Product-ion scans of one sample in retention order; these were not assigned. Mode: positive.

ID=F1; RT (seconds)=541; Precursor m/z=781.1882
# m/z|intensidad
167.0562|0.02
184.0741|0.10
207.9966|0.01
223.0620|0.05
224.0650|0.03
225.0459|0.03
227.0404|0.01
281.0535|0.01
285.0087|0.04
286.0086|0.01
287.0078|0.02
299.0615|0.10
300.0612|0.05
301.0594|0.05
302.0580|0.01
303.0188|0.02
355.0682|0.12
356.0701|0.10
357.0663|0.10
358.0691|0.03
359.0285|0.06
360.0285|0.05
361.0262|0.05
362.0292|0.02
371.1010|0.03
372.0997|0.02
373.0944|0.03
374.0847|0.01
375.0804|0.02
416.0368|0.01
429.0871|0.02
430.0898|0.02
431.0897|0.03
432.0831|0.01
447.1169|0.01
781.1880|1.00

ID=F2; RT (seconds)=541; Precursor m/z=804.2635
# m/z|intensidad
146.9844|0.18
163.1455|0.10
167.0537|0.18
168.0542|0.11
184.0742|1.00
208.0009|0.18
223.0639|0.29
224.0624|0.11
226.0413|0.11
279.2262|0.10
285.0272|0.18
299.0648|0.60
300.0584|0.16
301.0591|0.22
303.0244|0.13
355.0704|0.84
356.0712|0.17
359.0275|0.27
359.0549|0.36
360.0591|0.17
361.0238|0.09
371.0950|0.10
372.1104|0.10
373.0773|0.14
417.0372|0.13
430.0891|0.13
467.0996|0.50
468.0904|0.12
469.0997|0.11
524.5361|0.10
541.1237|0.40
542.1263|0.27
543.1222|0.17
621.4908|0.18
622.4932|0.12
717.4666|0.12

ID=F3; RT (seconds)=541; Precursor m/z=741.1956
# m/z|intensidad
149.0451|0.09
167.0559|0.57
168.0594|0.05
225.0423|0.27
226.0436|0.05
239.0950|0.39
240.0963|0.10
281.0491|0.10
285.0089|0.12
299.0612|1.00
300.0624|0.24
301.0591|0.13
341.0126|0.06
344.9767|0.17
345.9761|0.06
355.0675|0.14
356.0693|0.05
357.0647|0.04
359.0274|0.55
360.0281|0.15
361.0238|0.09
415.0350|0.19
416.0376|0.08
417.0320|0.04
429.0886|0.06
601.5176|0.04

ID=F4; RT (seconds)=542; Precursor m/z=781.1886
# m/z|intensidad
184.0739|1.00
185.0750|0.05
207.9994|0.11
223.0644|0.05
225.0416|0.05
285.0111|0.04
299.0602|0.11
300.0637|0.06
301.0597|0.06
355.0710|0.11
356.0735|0.10
357.0631|0.13
359.0265|0.05
361.0259|0.05
781.1901|0.71

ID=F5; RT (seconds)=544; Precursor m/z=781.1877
# m/z|intensidad
184.0739|1.00
207.9984|0.08
223.0657|0.04
285.0072|0.04
355.0688|0.07
356.0652|0.05
781.1946|0.20

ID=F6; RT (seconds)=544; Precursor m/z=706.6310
# m/z|intensidad
109.1037|0.02
124.9946|0.01
184.0755|0.35
184.2109|0.02
185.0769|0.03
237.1561|0.01
249.2173|0.01
276.2783|0.01
300.3187|0.02
301.3273|0.03
340.2820|0.02
363.2568|0.01
423.2840|0.02
439.1760|0.02
474.3782|0.02
495.2633|0.08
507.4014|0.02
537.3520|0.01
551.3265|0.07
552.3445|0.02
563.4987|0.02
564.5027|0.02
565.5304|0.02
591.3583|0.02
607.3918|0.03
663.4591|0.04
703.4589|0.02
704.7842|0.02
706.6298|1.00

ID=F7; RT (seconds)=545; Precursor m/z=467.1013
# m/z|intensidad
95.0873|0.07
137.1028|0.05
157.1821|0.06
183.1737|0.06
189.0167|0.06
205.0883|0.05
280.8638|0.05
282.3262|0.06
301.0117|0.05
338.3658|0.07
340.4029|0.08
373.8290|0.05
467.0994|1.00

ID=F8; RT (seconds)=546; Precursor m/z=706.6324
# m/z|intensidad
109.0992|0.01
163.1082|0.01
184.0745|0.18
185.0742|0.03
185.1276|0.01
188.1516|0.01
196.1148|0.01
249.1796|0.01
282.2896|0.01
300.3178|0.02
323.2749|0.01
331.2326|0.01
337.2577|0.01
339.3061|0.01
340.2716|0.01
349.2242|0.01
382.3706|0.01
439.1922|0.01
459.2772|0.01
464.2696|0.01
494.0100|0.01
495.2634|0.05
496.2728|0.02
536.6039|0.01
551.2178|0.01
551.3311|0.02
564.5151|0.02
564.6351|0.01
605.5449|0.01
607.3893|0.02
642.5576|0.01
645.5609|0.01
663.4485|0.03
664.4413|0.01
689.5341|0.01
706.6320|1.00

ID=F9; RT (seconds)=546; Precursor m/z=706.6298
# m/z|intensidad
109.1032|0.01
115.0881|0.01
137.1236|0.01
148.9328|0.01
159.1277|0.01
160.0375|0.01
165.0871|0.01
184.0375|0.01
184.0714|0.07
184.8864|0.01
185.0836|0.01
208.2010|0.01
226.0545|0.01
309.2532|0.01
335.2505|0.01
340.2944|0.01
346.2581|0.01
384.3846|0.01
412.3195|0.01
439.1985|0.01
495.2614|0.04
512.1149|0.01
535.4098|0.01
545.3354|0.01
551.2878|0.01
551.3240|0.02
552.3408|0.01
563.5029|0.03
563.5971|0.01
607.4023|0.02
663.4551|0.01
664.3943|0.01
664.4601|0.01
674.6376|0.01
686.5992|0.01
706.6315|1.00

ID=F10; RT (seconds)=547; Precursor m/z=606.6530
# m/z|intensidad
95.0821|0.02
109.1000|0.02
122.1096|0.02
123.1181|0.01
176.1434|0.02
185.8947|0.01
226.9879|0.01
252.2614|0.02
267.2661|0.09
268.2757|0.04
282.2760|0.02
282.3105|0.02
284.2894|0.03
284.3282|0.04
285.3115|0.02
296.3279|0.11
299.3541|0.02
300.3256|0.03
310.3584|0.02
323.3281|0.10
324.3407|0.02
336.3643|0.02
338.3310|0.01
338.3816|0.02
340.3517|0.03
349.8224|0.02
352.3899|0.05
353.4026|0.02
356.3883|0.02
358.8497|0.01
588.6203|0.01
590.6477|0.02
590.6780|0.03
603.5299|0.02
604.6537|0.04
606.6511|1.00

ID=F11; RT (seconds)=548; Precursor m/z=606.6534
# m/z|intensidad
99.0822|0.03
101.0715|0.02
137.1399|0.02
143.0893|0.01
147.1098|0.01
231.1649|0.02
239.2322|0.01
267.2666|0.06
268.2719|0.04
269.2706|0.02
270.3137|0.01
282.3098|0.05
283.3058|0.02
284.3311|0.03
296.3294|0.10
298.3116|0.02
300.2976|0.02
300.3320|0.02
310.3081|0.02
312.3510|0.02
314.3352|0.01
323.3293|0.08
324.3264|0.05
328.3568|0.03
337.2866|0.01
338.3738|0.02
340.3919|0.03
352.3943|0.06
353.4003|0.02
433.2982|0.01
557.2811|0.02
590.6141|0.02
590.6591|0.03
604.6282|0.04
604.6680|0.15
606.6525|1.00

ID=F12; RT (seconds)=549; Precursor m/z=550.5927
# m/z|intensidad
95.0512|0.01
135.0802|0.02
149.0471|0.02
212.2128|0.02
228.2399|0.02
242.2727|0.02
254.2758|0.02
267.2649|0.22
268.2685|0.04
268.3066|0.02
270.3204|0.03
272.2925|0.04
281.2300|0.02
282.3225|0.03
283.3297|0.02
284.3323|0.06
285.3315|0.02
296.3298|0.36
297.3340|0.05
299.0627|0.04
300.3296|0.07
313.3131|0.01
356.3884|0.06
357.3954|0.02
380.3511|0.02
492.5684|0.02
534.5542|0.01
534.5978|0.06
536.6089|0.02
548.6073|0.05
550.5961|1.00

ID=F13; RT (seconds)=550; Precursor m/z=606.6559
# m/z|intensidad
109.1013|0.04
140.1196|0.02
149.0945|0.02
153.0880|0.02
155.0107|0.02
158.1073|0.02
165.0888|0.02
177.0919|0.01
214.0797|0.01
247.2411|0.02
254.2853|0.02
256.2905|0.02
267.2692|0.10
268.2755|0.02
270.3088|0.02
282.3131|0.03
283.2957|0.02
284.3300|0.04
296.3289|0.12
298.3508|0.02
323.3310|0.11
328.3623|0.05
338.3760|0.03
340.0316|0.02
340.3941|0.02
352.3091|0.02
352.3890|0.06
404.1715|0.02
436.2642|0.02
492.5535|0.02
559.3687|0.02
590.6560|0.06
591.6703|0.02
604.5867|0.02
604.6443|0.05
606.6547|1.00

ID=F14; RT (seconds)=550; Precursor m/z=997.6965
# m/z|intensidad
207.1021|0.29
317.2026|0.27
335.2198|0.47
377.1598|0.21
389.2238|0.28
417.2223|0.22
557.3375|0.41
571.3593|0.21
598.3784|0.21
605.3635|0.34
615.3697|0.24
629.3651|0.58
630.3713|0.34
641.3649|0.25
643.3843|0.21
645.3969|0.21
651.3888|0.21
669.3990|1.00
685.4599|0.35
717.4341|0.21
723.4857|0.23
729.4618|0.21
739.4762|0.33
741.4622|0.22
751.4648|0.21
757.4853|0.38
763.4742|0.22
781.4810|0.84
782.4787|0.34
821.5276|0.23
851.5656|0.33
869.5787|0.40
870.5793|0.23
891.5855|0.24
909.6033|0.60
997.6959|0.44

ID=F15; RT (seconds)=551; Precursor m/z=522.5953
# m/z|intensidad
111.1184|0.01
116.1044|0.01
142.9496|0.01
164.0712|0.01
179.1059|0.01
179.1805|0.01
211.0872|0.01
225.1452|0.01
228.2167|0.01
239.2380|0.04
256.3017|0.02
257.1328|0.01
266.2846|0.01
267.2752|0.04
268.2943|0.04
270.2677|0.01
270.3129|0.07
272.2946|0.02
282.3155|0.03
296.3290|0.05
297.3337|0.01
319.1517|0.01
327.3405|0.01
328.3582|0.04
338.3477|0.02
370.4068|0.01
380.4182|0.02
447.4148|0.01
481.2864|0.01
506.5688|0.02
520.5395|0.02
520.5825|0.07
522.5942|1.00

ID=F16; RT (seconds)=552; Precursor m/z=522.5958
# m/z|intensidad
123.0606|0.02
123.1241|0.02
124.0843|0.02
224.0324|0.02
239.2345|0.03
242.2872|0.02
245.2583|0.01
267.2673|0.04
268.2975|0.03
270.3131|0.06
282.3205|0.01
284.3262|0.02
296.3282|0.07
326.3875|0.02
328.3501|0.04
352.3548|0.04
369.8076|0.02
441.8207|0.02
466.5119|0.02
480.5066|0.01
493.2041|0.02
494.5480|0.02
506.5654|0.03
507.5735|0.02
520.5803|0.08
522.5941|1.00

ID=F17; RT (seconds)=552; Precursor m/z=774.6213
# m/z|intensidad
167.0560|0.07
184.0753|0.40
239.0959|0.06
299.0645|0.11
355.0735|0.04
415.0457|0.05
706.6299|1.00
707.6354|0.43
708.6469|0.09
728.6191|0.05

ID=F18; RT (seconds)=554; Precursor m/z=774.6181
# m/z|intensidad
109.1038|0.06
123.0858|0.07
160.1244|0.04
167.0556|0.06
184.0750|0.42
185.0716|0.06
195.0119|0.07
256.9548|0.04
297.2663|0.05
359.0361|0.06
405.1685|0.05
454.3868|0.04
522.3641|0.05
545.3755|0.05
601.5199|0.04
692.5340|0.04
706.6348|1.00
707.6359|0.80
708.5883|0.08
708.6401|0.25
709.6716|0.06
728.6142|0.05
771.6136|0.09

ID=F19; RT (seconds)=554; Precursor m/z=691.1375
# m/z|intensidad
223.0627|0.10
224.0672|0.06
225.0563|0.04
226.0415|0.02
227.0286|0.03
253.2767|0.01
265.2684|0.01
269.0042|0.01
283.2858|0.01
285.0059|0.04
286.0118|0.02
287.0097|0.02
297.0863|0.01
299.0615|0.10
300.0609|0.07
301.0589|0.09
302.0625|0.02
355.0680|0.07
356.0793|0.05
357.0659|0.06
358.0629|0.02
359.0236|0.02
359.0637|0.02
361.0208|0.03
362.0261|0.02
373.0798|0.01
375.0763|0.01
430.0974|0.01
431.0742|0.03
431.1101|0.01
530.5330|0.02
548.5183|0.01
575.5044|0.02
593.3304|0.01
689.5042|0.01
691.1387|1.00

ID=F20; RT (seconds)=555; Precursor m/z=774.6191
# m/z|intensidad
184.0747|0.33
202.1669|0.05
243.1968|0.05
606.6494|0.06
706.5660|0.05
706.6335|1.00
707.6362|0.30
708.6495|0.09
728.6182|0.11

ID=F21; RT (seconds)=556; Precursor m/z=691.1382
# m/z|intensidad
101.1190|0.05
109.0993|0.05
120.9684|0.08
124.9203|0.06
155.1095|0.05
208.2044|0.11
223.0658|0.23
225.0432|0.11
227.0333|0.06
241.0951|0.06
283.2776|0.05
284.2929|0.07
285.0144|0.13
286.0096|0.07
298.0720|0.05
299.0625|0.18
300.9810|0.05
301.0574|0.14
302.0826|0.05
355.0698|0.15
357.0704|0.31
358.0796|0.06
361.0128|0.05
363.1706|0.05
364.3611|0.08
364.8870|0.06
405.2131|0.06
433.0840|0.06
435.3079|0.05
505.2404|0.06
517.3879|0.07
575.4976|0.06
595.4789|0.08
597.4775|0.12
689.5059|0.30
691.1386|1.00

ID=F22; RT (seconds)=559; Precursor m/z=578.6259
# m/z|intensidad
107.9692|0.10
114.0667|0.07
119.0814|0.07
156.1764|0.07
239.2373|0.10
241.1042|0.07
244.9800|0.07
267.2686|0.25
268.2989|0.18
270.3149|0.21
271.3194|0.15
282.3197|0.23
284.3307|0.15
285.3400|0.10
296.2588|0.06
296.3401|0.07
297.3434|0.08
300.3257|1.00
301.3232|0.13
308.3200|0.09
313.2870|0.07
313.3675|0.07
323.3232|0.08
324.3603|0.21
326.3826|0.32
327.3889|0.17
328.3541|0.08
338.4012|0.08
340.3867|0.13
352.4047|0.10
465.0093|0.08
515.9650|0.08
517.4438|0.07
562.6231|0.11
564.5441|0.07
576.6447|0.52

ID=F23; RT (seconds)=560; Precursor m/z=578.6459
# m/z|intensidad
109.1050|0.06
113.1298|0.06
123.1196|0.05
133.1033|0.06
197.0689|0.07
221.2218|0.05
267.2667|0.15
270.3142|0.16
271.3106|0.05
272.2869|0.05
277.0160|0.04
279.2356|0.07
282.2778|0.06
284.3318|0.09
295.3058|0.08
296.3181|0.08
298.3072|0.07
299.3114|0.09
300.3255|1.00
310.3579|0.04
312.3633|0.06
313.2590|0.04
323.3293|0.08
324.3570|0.13
326.3719|0.06
328.3521|0.05
338.3709|0.07
352.4035|0.06
385.4295|0.04
408.4618|0.06
439.2054|0.05
522.4801|0.05
560.5645|0.06
562.6231|0.12
575.6166|0.05
576.6494|0.24

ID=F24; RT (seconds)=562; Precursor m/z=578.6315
# m/z|intensidad
101.0729|0.02
149.1336|0.02
158.9700|0.02
175.1445|0.02
239.1817|0.02
245.1147|0.02
256.3017|0.02
263.2337|0.02
270.3129|0.05
282.3225|0.02
284.3339|0.06
295.3055|0.04
296.3212|0.02
297.3384|0.03
300.3225|0.22
301.3329|0.04
313.2854|0.02
323.3338|0.03
324.3641|0.03
326.3739|0.09
327.3814|0.02
328.3517|0.02
352.3392|0.02
352.3979|0.05
370.3555|0.02
409.1718|0.02
443.3493|0.02
455.2712|0.02
494.5088|0.02
557.5266|0.02
562.6303|0.05
563.6071|0.02
576.6033|0.03
576.6375|0.10
578.6284|1.00

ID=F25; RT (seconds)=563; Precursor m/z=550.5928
# m/z|intensidad
95.0831|0.02
109.1036|0.02
110.1093|0.02
111.1143|0.02
123.1182|0.02
159.1247|0.02
179.0709|0.02
189.1145|0.02
213.1593|0.02
221.1211|0.02
239.2240|0.02
240.1429|0.03
265.2735|0.02
267.2688|0.24
268.2741|0.03
270.3125|0.03
284.3329|0.06
296.2540|0.03
296.3294|0.30
297.3403|0.03
299.3151|0.02
300.3317|0.05
301.3241|0.02
326.3755|0.03
338.3724|0.03
341.3758|0.02
352.3929|0.02
356.3867|0.07
357.3947|0.02
415.8072|0.02
534.5929|0.06
535.6080|0.03
547.5835|0.02
548.3640|0.02
548.6013|0.10
550.5941|1.00

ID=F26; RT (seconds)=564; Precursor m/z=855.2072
# m/z|intensidad
167.0557|0.04
168.0567|0.01
223.0637|0.07
224.0634|0.01
225.0472|0.03
239.0950|0.02
283.0227|0.02
285.0080|0.06
286.0110|0.03
287.0068|0.02
297.0802|0.02
299.0623|0.10
300.0632|0.06
301.0602|0.05
303.0192|0.02
304.0176|0.01
341.0182|0.01
355.0693|0.15
356.0702|0.14
357.0670|0.13
358.0667|0.04
359.0284|0.08
360.0282|0.06
361.0286|0.06
362.0266|0.01
371.1012|0.05
372.1022|0.03
373.0979|0.04
374.0807|0.02
375.0808|0.01
429.0897|0.03
430.0887|0.03
431.0840|0.04
432.0862|0.02
445.1179|0.01
855.2076|1.00

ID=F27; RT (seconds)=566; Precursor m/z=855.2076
# m/z|intensidad
223.0625|0.07
224.0560|0.03
225.0389|0.02
225.0602|0.03
239.0950|0.03
283.0179|0.09
283.0550|0.02
285.0074|0.07
287.0122|0.03
297.0798|0.02
298.0830|0.02
299.0640|0.19
300.0622|0.09
301.0548|0.09
302.0618|0.02
303.0193|0.03
355.0707|0.22
356.0709|0.14
357.0677|0.22
358.0652|0.05
359.0286|0.10
359.0678|0.04
360.0315|0.05
361.0265|0.10
362.0170|0.02
371.1012|0.06
372.1046|0.04
373.0901|0.08
374.0822|0.02
375.0680|0.02
429.0867|0.06
430.0868|0.05
431.0759|0.02
447.1163|0.02
597.4467|0.02
855.2065|1.00

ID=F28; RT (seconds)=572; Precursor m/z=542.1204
# m/z|intensidad
167.0544|0.01
169.0511|0.01
299.0752|0.01
300.0635|0.02
300.3101|0.01
300.3225|0.01
301.0578|0.04
301.3317|0.03
302.0582|0.02
303.0549|0.02
538.6200|0.04
539.6201|0.07
540.6128|0.01
542.1200|1.00

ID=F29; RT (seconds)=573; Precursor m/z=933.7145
# m/z|intensidad
109.1045|0.11
195.0985|0.10
317.2063|0.14
333.2016|0.11
335.2192|0.31
419.2527|0.10
483.3376|0.15
485.3553|0.34
486.3605|0.10
555.3646|0.11
583.3930|0.12
623.4287|0.10
653.4734|0.23
678.4819|0.23
680.4911|0.13
693.5086|0.17
761.5668|0.26
762.5604|0.14
763.5778|0.22
764.5797|0.13
779.5747|0.23
781.5902|0.10
791.5869|0.18
793.5916|0.19
794.6001|0.13
807.6173|0.11
845.6269|0.68
846.6255|0.30
847.6370|0.11
849.6577|0.14
889.6881|0.10
915.7128|0.34
916.7183|0.20
917.7327|0.16
931.7101|0.11
933.7150|1.00

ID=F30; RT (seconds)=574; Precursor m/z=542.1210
# m/z|intensidad
149.0489|0.02
167.0578|0.02
170.0548|0.01
195.1827|0.01
256.2597|0.02
265.2434|0.01
273.1414|0.01
282.2894|0.02
282.3152|0.03
283.2487|0.01
284.0230|0.01
284.3214|0.01
285.2997|0.01
286.0257|0.01
299.0646|0.02
300.0579|0.02
300.3214|0.04
301.0558|0.05
301.1102|0.01
301.3396|0.03
302.0641|0.02
303.0215|0.01
303.0533|0.03
305.0252|0.01
307.1335|0.01
312.2891|0.01
345.9792|0.02
347.9777|0.02
357.3556|0.01
361.0294|0.01
416.0357|0.01
499.3015|0.02
538.6114|0.21
539.4702|0.01
539.6254|0.18
542.1215|1.00

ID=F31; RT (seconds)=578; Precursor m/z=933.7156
# m/z|intensidad
317.2054|0.12
335.2203|0.17
401.2650|0.06
473.2916|0.06
483.3447|0.06
485.3570|0.25
486.3570|0.10
513.3521|0.06
557.3793|0.06
569.3784|0.08
599.4995|0.07
613.4803|0.06
621.4841|0.10
622.4918|0.06
635.4626|0.12
637.4684|0.06
653.4751|0.22
654.4745|0.10
680.4969|0.26
681.4993|0.11
693.4932|0.08
707.5103|0.05
763.5801|0.09
764.5898|0.19
765.5956|0.09
781.5916|0.09
782.5951|0.05
793.5927|0.19
794.5933|0.11
845.6223|1.00
846.6281|0.47
847.6324|0.15
915.7058|0.43
916.7071|0.36
917.7117|0.13
933.7151|0.73

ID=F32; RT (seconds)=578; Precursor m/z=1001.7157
# m/z|intensidad
181.0515|0.09
277.2181|0.08
317.2009|0.09
325.2096|1.00
326.2150|0.36
335.2166|0.13
339.1911|0.34
341.2141|0.19
373.2344|0.09
374.2412|0.09
379.2021|0.08
399.2456|0.08
434.2173|0.09
485.3612|0.08
589.3306|0.12
590.3482|0.08
630.3691|0.11
635.4543|0.11
636.4832|0.08
653.4770|0.22
667.5033|0.10
680.5009|0.12
687.4857|0.11
701.4754|0.09
741.4621|0.09
763.6005|0.08
764.5854|0.11
765.5859|0.11
845.6263|0.25
846.6271|0.26
915.7311|0.21
916.7032|0.15
917.7089|0.09
933.7155|0.30
934.7156|0.26
935.7238|0.14

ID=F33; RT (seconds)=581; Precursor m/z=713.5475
# m/z|intensidad
433.3056|1.00
434.3111|0.33
435.3128|0.06
713.5453|0.36

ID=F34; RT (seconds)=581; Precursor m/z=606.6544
# m/z|intensidad
235.1340|0.02
267.2724|0.05
270.3080|0.02
271.3203|0.02
282.3133|0.07
284.3250|0.02
296.3299|0.07
297.3296|0.03
298.3463|0.02
300.3248|0.02
310.3233|0.02
323.3294|0.12
324.3319|0.03
326.3719|0.02
328.3563|0.02
335.2155|0.02
338.3737|0.02
340.2836|0.02
340.3865|0.03
352.3885|0.09
356.3867|0.07
357.3810|0.02
371.3860|0.02
532.5468|0.02
574.6210|0.02
590.6439|0.05
591.6587|0.04
603.2958|0.02
604.4329|0.02
604.6349|0.04
606.6534|1.00

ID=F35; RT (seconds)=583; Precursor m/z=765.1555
# m/z|intensidad
184.0773|0.15
223.0639|0.26
224.0684|0.12
225.0488|0.21
226.0425|0.07
227.0454|0.04
259.1277|0.04
268.9757|0.05
285.0077|0.07
286.0179|0.05
287.0053|0.05
297.0735|0.06
298.0785|0.04
299.0665|0.17
300.0635|0.24
301.0528|0.08
302.0517|0.04
303.0175|0.06
355.0670|0.18
356.0654|0.10
356.3834|0.05
357.0705|0.19
361.0190|0.08
371.1038|0.06
372.0978|0.04
372.1391|0.04
373.0772|0.07
377.3202|0.05
431.0873|0.04
480.3190|0.04
498.3742|0.05
500.3837|0.07
708.4888|0.04
762.6087|0.10
763.6367|0.06
765.1532|1.00

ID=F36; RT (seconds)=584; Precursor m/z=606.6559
# m/z|intensidad
267.2686|0.06
268.3051|0.02
282.3181|0.03
285.3335|0.02
286.3145|0.02
296.3272|0.04
310.3142|0.02
312.2946|0.02
312.3293|0.02
323.3247|0.04
324.3288|0.05
328.3628|0.06
329.3633|0.01
340.3899|0.04
341.3963|0.01
352.3915|0.03
353.3892|0.02
354.3739|0.01
457.2601|0.03
507.2599|0.02
569.3697|0.03
590.6650|0.02
591.6244|0.02
604.6205|0.03
604.6745|0.04
606.6523|1.00

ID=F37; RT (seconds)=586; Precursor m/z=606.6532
# m/z|intensidad
95.0877|0.02
100.0430|0.02
109.0994|0.01
192.1116|0.02
193.0916|0.01
237.0749|0.01
267.2644|0.07
268.2764|0.03
268.3081|0.02
282.2692|0.02
282.3135|0.03
284.3342|0.02
296.3299|0.05
298.3541|0.02
299.2944|0.02
300.3231|0.02
323.3301|0.04
324.3412|0.02
326.3744|0.03
327.3665|0.02
328.3578|0.07
329.3548|0.02
340.3742|0.01
352.3858|0.06
353.3945|0.02
356.3738|0.02
370.4064|0.02
480.5569|0.01
588.6135|0.02
590.6193|0.02
591.6458|0.03
603.4020|0.02
604.5607|0.02
604.6293|0.03
604.6854|0.05
606.6545|1.00

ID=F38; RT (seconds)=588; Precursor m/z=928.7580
# m/z|intensidad
107.0907|0.12
109.1041|0.14
123.1177|0.26
135.1196|0.14
161.1353|0.14
163.1528|0.11
261.2218|0.29
262.2332|0.15
263.2349|0.30
277.2133|0.58
317.2073|0.13
335.2149|0.27
337.2732|0.18
471.3502|0.16
485.3571|0.25
525.3876|0.25
597.4922|0.50
598.4904|0.21
599.5029|0.66
600.5096|0.25
613.4781|0.21
614.4931|0.18
621.4916|0.14
653.4750|0.31
680.4957|0.22
693.5114|0.25
707.5354|0.15
764.5928|0.16
803.6187|0.35
804.5627|0.12
804.6290|0.69
821.6197|0.12
844.6219|0.12
845.6308|1.00
877.7355|0.12
915.7073|0.41

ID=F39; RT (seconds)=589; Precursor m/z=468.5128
# m/z|intensidad
186.2208|0.06
195.1037|0.08
198.2204|0.05
226.2423|0.06
228.2344|0.06
230.2508|0.10
242.2886|0.07
249.1989|0.08
286.3117|0.06
295.1555|0.05
300.3197|0.07
336.3901|0.07
338.3777|0.30
339.3812|0.17
340.3932|0.15
356.3945|0.23
357.3923|0.18
368.4277|0.05
465.5311|0.06
466.5342|1.00

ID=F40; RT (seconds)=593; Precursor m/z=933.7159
# m/z|intensidad
247.1320|0.06
317.2094|0.10
335.2191|0.21
471.3426|0.05
485.3616|0.07
565.3871|0.09
569.3806|0.06
599.5021|0.07
621.4869|0.12
622.4886|0.05
635.4651|0.11
653.4743|0.21
654.4794|0.10
680.4988|0.18
681.5001|0.07
693.5056|0.12
694.5074|0.07
749.5696|0.05
763.5851|0.09
764.5929|0.18
765.5951|0.07
793.5970|0.13
794.5972|0.05
803.6149|0.10
804.6210|0.23
805.6304|0.10
815.6162|0.05
817.6307|0.05
833.6288|0.05
845.6279|1.00
846.6309|0.54
847.6360|0.16
915.7057|0.39
916.7125|0.27
917.7119|0.11
933.7161|0.60

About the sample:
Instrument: maXis
Study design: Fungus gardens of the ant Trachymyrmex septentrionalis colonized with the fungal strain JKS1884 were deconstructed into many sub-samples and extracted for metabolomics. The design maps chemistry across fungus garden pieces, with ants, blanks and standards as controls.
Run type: blank
Method: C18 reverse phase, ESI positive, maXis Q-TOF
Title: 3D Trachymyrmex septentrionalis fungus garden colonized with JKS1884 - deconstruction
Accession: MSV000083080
